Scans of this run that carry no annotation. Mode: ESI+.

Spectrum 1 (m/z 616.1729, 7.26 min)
over 50%:
616.175 557.161
15 to 50%:
558.155 559.151 315.099 543.158
up to 15%:
531.947 484.245 394.094 275.834 180.937 400.990 355.875 371.327 371.024 489.696 295.193 183.114 453.239 489.084 123.111 364.152 217.084 498.171 467.200 474.572 211.985 614.040

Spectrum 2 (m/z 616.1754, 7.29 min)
over 50%:
616.175
15 to 50%:
557.163 558.167
up to 15%:
614.179 559.170 148.001 614.252 499.156 240.111 498.144 362.976 128.042 490.489 391.026 558.386 151.073 455.109 496.130 555.158 298.899 426.943 495.545 242.962 563.760 125.985 159.133 299.133 421.042

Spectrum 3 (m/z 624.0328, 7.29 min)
over 50%:
622.029
up to 15%:
540.004 477.989 558.014

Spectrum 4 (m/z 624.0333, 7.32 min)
over 50%:
622.029
up to 15%:
540.006 558.013 477.988

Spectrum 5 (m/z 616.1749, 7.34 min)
over 50%:
616.175 557.162
15 to 50%:
558.166
up to 15%:
614.173 498.149 559.166 555.168 499.152 556.157 543.153

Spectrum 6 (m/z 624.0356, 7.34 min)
over 50%:
622.030
up to 15%:
540.005 558.015 477.988

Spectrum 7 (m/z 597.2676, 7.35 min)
over 50%:
597.266 297.122 298.123
15 to 50%:
312.138 311.137 267.112 491.133 337.247 165.087 465.932 345.429 462.262 330.676 524.989 537.216 119.090 201.159 247.996 558.024 161.132 385.965 141.014 185.934 503.226 524.027 98.984 243.034 383.662

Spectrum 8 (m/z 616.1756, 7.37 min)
over 50%:
616.175
15 to 50%:
557.162 558.166
up to 15%:
559.171 614.181 555.168 498.144 499.156 543.147

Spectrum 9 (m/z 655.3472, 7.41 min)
over 50%:
616.177
15 to 50%:
617.177 478.301 477.295
up to 15%:
557.158 614.173 558.158 653.339 618.178 622.035 480.322 558.206 615.182 187.138 479.311 483.301 487.532 572.251 376.187 520.134 199.110 339.947 309.118

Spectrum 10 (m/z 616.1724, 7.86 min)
over 50%:
616.172 557.161
up to 15%:
558.174 371.004 555.153 327.956 614.177 386.912 387.983 432.860 305.960 439.010 389.108 234.153 379.828 424.775 478.030 282.959 510.885 99.048 129.103 326.912 354.971 459.088 203.177 261.215 484.238 471.434

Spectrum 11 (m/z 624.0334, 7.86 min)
over 50%:
622.030
up to 15%:
540.005 477.988 558.018

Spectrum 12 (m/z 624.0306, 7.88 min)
over 50%:
622.029
up to 15%:
540.005 477.990 558.018

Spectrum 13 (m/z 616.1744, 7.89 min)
over 50%:
616.172
15 to 50%:
557.161
up to 15%:
614.192 541.232 433.909 544.147 558.166 389.877 432.840 449.852 491.146 334.862 393.876 148.005 216.934 381.404 605.347 248.915 464.889 122.073 303.112 396.468 165.072 166.089 195.120 520.258 527.120 145.002

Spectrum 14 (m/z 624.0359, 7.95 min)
over 50%:
622.029
up to 15%:
540.006 477.989 475.993

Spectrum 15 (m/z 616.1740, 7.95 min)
over 50%:
616.174 557.162
15 to 50%:
558.166 422.133
up to 15%:
614.180 493.477 454.346 457.984 337.909 486.385 253.206 406.882 132.080 147.117 370.852 368.174 511.424 526.928 118.992 331.962 359.922 520.543 602.798 320.189 548.162 409.777 455.063 181.084

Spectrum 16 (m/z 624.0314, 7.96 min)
over 50%:
622.029
up to 15%:
540.005 477.988 558.015

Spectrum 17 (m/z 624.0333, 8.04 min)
over 50%:
622.029
15 to 50%:
540.006
up to 15%:
477.990 558.014 475.992 455.984 393.970

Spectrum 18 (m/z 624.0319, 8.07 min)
over 50%:
622.029
up to 15%:
540.007 477.988 558.016

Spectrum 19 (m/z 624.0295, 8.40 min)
over 50%:
622.029
up to 15%:
540.005 558.016 477.989

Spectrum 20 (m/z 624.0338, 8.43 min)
over 50%:
622.029
up to 15%:
540.005 477.987 393.968 558.014

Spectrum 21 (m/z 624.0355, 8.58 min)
over 50%:
622.029
up to 15%:
540.006 477.990 558.014

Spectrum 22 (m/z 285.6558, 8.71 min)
over 50%:
184.072 136.930 154.939
15 to 50%:
112.988 104.106 192.959 180.957 125.000 162.944 210.966 118.922 102.925 198.964 166.056
up to 15%:
228.975 123.925 135.929 259.134 185.072 125.999 172.951 240.108 194.963 130.998 222.008 191.019 268.134 211.224

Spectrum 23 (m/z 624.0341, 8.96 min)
over 50%:
622.028
up to 15%:
540.005 558.017 477.990 393.972 475.992

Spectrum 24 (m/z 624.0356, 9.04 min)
over 50%:
622.029
up to 15%:
540.005 477.988 558.014

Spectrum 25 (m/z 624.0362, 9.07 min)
over 50%:
622.029
up to 15%:
540.005 558.015 477.989

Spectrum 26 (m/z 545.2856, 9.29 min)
over 50%:
341.304 461.262
15 to 50%:
477.225 184.072 495.238 342.306 146.980 487.277
up to 15%:
459.218 155.012 308.945 210.968 443.252 120.967 364.973 478.230 290.936 488.279 485.260 460.220 192.957 481.212 173.017 496.234 154.937 359.241 267.266 381.294

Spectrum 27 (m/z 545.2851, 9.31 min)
over 50%:
341.303 477.228 461.262
15 to 50%:
184.070 146.981 459.218 495.239 207.996 342.304 136.928 478.237 443.246 487.276 308.941
up to 15%:
120.967 98.984 195.003 363.287 155.011 354.297 210.960 491.733 364.975 479.236 497.248 228.978 493.990 192.959

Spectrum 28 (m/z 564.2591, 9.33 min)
over 50%:
477.225 459.218
15 to 50%:
495.235 534.252 468.211 459.716 210.969 478.227 469.225
up to 15%:
154.938 498.749 477.338 511.744 421.210 362.063 460.225 271.973 367.265 490.741 460.424 520.729 435.199 134.059 217.043 459.766 535.254 106.047 335.091

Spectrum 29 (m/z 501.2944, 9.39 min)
over 50%:
461.263
15 to 50%:
341.301 459.217 477.224 252.914 462.269 443.253 364.969
up to 15%:
195.006 192.960 120.966 495.230 421.192 478.227 154.940 326.063 162.946 444.259 210.957 323.230 363.295 158.095 359.168 149.845 344.191 242.089 365.053 104.969

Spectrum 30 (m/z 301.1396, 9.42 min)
over 50%:
136.931
15 to 50%:
184.071 118.920 154.940 192.957 162.945 210.966 104.108 228.977
up to 15%:
174.947 112.990 180.958 185.077 172.950 224.056 139.028 280.077 135.123 211.971 190.964 161.962 124.996 192.983 194.973 149.030 298.351 165.963 105.101

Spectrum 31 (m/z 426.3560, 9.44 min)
over 50%:
426.355
up to 15%:
144.100 247.240 367.286 162.114 345.214 157.046 152.055 135.122 424.333 101.062 241.065 95.088 230.021 275.910 136.120 210.967 192.176 227.039 254.935 294.876 378.944 184.071 417.326 189.046 271.091 323.241 97.096

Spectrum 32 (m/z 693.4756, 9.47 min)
over 50%:
693.475
15 to 50%:
104.107
up to 15%:
622.011 277.128 363.158 497.851 499.069 283.971 447.293 462.895 467.359 521.242 535.768 136.078 184.075 313.226 444.326 548.190 253.058 352.138 291.088 324.131 398.165 538.439 456.090 560.509 517.758 581.990

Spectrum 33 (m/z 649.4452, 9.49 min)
over 50%:
649.448
15 to 50%:
184.070
up to 15%:
530.163 606.915 274.952 393.983 541.246 586.781 396.325 209.137 459.173 102.053 481.189 505.201 596.760 357.179 341.232 400.134 519.698 611.218 291.279 450.151 587.905 197.904 539.714 587.256 186.075 477.228

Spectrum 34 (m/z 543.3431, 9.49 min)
over 50%:
487.279
15 to 50%:
146.980 341.303 104.108
up to 15%:
477.223 524.377 443.259 136.930 495.230 488.283 184.069 534.253 277.996 398.960 322.133 394.058 434.680 459.223 459.271 487.154 538.818 123.111 176.989 355.315 124.997 232.976 451.271 275.031

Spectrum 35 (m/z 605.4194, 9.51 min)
over 50%:
605.421
up to 15%:
477.232 459.210 238.019 418.779 525.249 534.305 512.005 562.348 511.951 533.716 312.110 424.186 508.104 332.080 337.668 485.236 437.536 187.070 235.107 354.105 463.249 468.040 505.173 369.382 455.110 119.082 181.015

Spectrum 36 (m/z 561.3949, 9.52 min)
over 50%:
561.398
up to 15%:
477.229 459.224 477.190 481.263 495.223 532.269 522.711 192.968 292.105 323.227 216.990 154.948 534.284 219.006 314.929 461.154 152.146 212.104 497.115 302.935 162.949 401.696 413.440 478.236 330.933 395.161 453.655

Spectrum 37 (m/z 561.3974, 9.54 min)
over 50%:
561.397
15 to 50%:
477.235
up to 15%:
459.217 210.969 330.835 207.997 458.973 437.207 253.996 367.403 184.073 266.159 382.945 435.216 272.857 317.010 183.120 366.168 476.956 506.284 502.236 235.828 243.003 536.239 267.961 310.236 318.695 290.159

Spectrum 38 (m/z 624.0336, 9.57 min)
over 50%:
622.029
up to 15%:
540.006 558.015 477.989

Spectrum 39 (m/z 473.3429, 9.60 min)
over 50%:
473.343
up to 15%:
339.217 214.960 427.021 321.206 354.161 244.893 246.969 429.179 266.224 340.127 192.974 241.068 387.833 325.133 366.172 195.918 139.021 222.077 280.121 358.975 227.186 231.012 418.319 289.102 306.095 318.184 154.939

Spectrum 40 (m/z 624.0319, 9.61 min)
over 50%:
622.029
up to 15%:
540.005 477.988 393.973

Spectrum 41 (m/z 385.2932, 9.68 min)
over 50%:
385.293
15 to 50%:
215.106 205.078
up to 15%:
321.211 383.179 184.073 323.230 302.080 313.203 333.072 303.119 252.931 279.811 125.001 140.995 210.941 339.212 110.103 303.011 341.251 240.003 337.208 109.068 139.014 145.108 255.934 319.107 196.987

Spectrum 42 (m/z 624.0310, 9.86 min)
over 50%:
622.029
up to 15%:
540.006 477.990 558.016

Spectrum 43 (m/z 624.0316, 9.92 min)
over 50%:
622.029
15 to 50%:
540.005
up to 15%:
477.988 393.970

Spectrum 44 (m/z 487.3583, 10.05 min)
over 50%:
487.360
up to 15%:
346.047 455.798 168.002 352.885 434.796 241.090 338.955 363.002 193.015 414.238 443.165 317.353 158.095 230.111 345.074 281.168 436.076 151.041 314.285 435.776 473.186 336.956 293.723 399.963 446.233 416.184 249.009

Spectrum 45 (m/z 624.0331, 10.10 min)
over 50%:
622.029
15 to 50%:
540.007
up to 15%:
477.988

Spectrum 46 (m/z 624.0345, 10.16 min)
over 50%:
622.030
up to 15%:
540.006 477.989

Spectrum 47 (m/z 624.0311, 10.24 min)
over 50%:
622.029
up to 15%:
540.005 558.015 477.988

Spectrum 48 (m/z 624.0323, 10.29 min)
over 50%:
622.029
up to 15%:
540.005 477.991

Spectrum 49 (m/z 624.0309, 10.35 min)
over 50%:
622.030
up to 15%:
540.007 558.014 477.986

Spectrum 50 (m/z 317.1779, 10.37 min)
over 50%:
317.177
up to 15%:
194.062 120.094 227.092 205.062 133.040 154.034 156.993 274.154 118.919 269.181 160.020 142.996 125.998 193.054 255.120 256.256 218.138 248.112 267.160 305.139 159.045 202.908 130.998 179.020 256.039 149.127 153.027

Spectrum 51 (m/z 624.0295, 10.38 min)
over 50%:
622.029
up to 15%:
540.006 477.988

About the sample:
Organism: Mus musculus
Instrument: maXis
Preparation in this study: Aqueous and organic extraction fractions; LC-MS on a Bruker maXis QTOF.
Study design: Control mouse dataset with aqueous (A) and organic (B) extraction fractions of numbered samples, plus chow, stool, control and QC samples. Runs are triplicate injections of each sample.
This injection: extract: aqueous
Project: Mouse dataset
Keywords: Mouse
Repository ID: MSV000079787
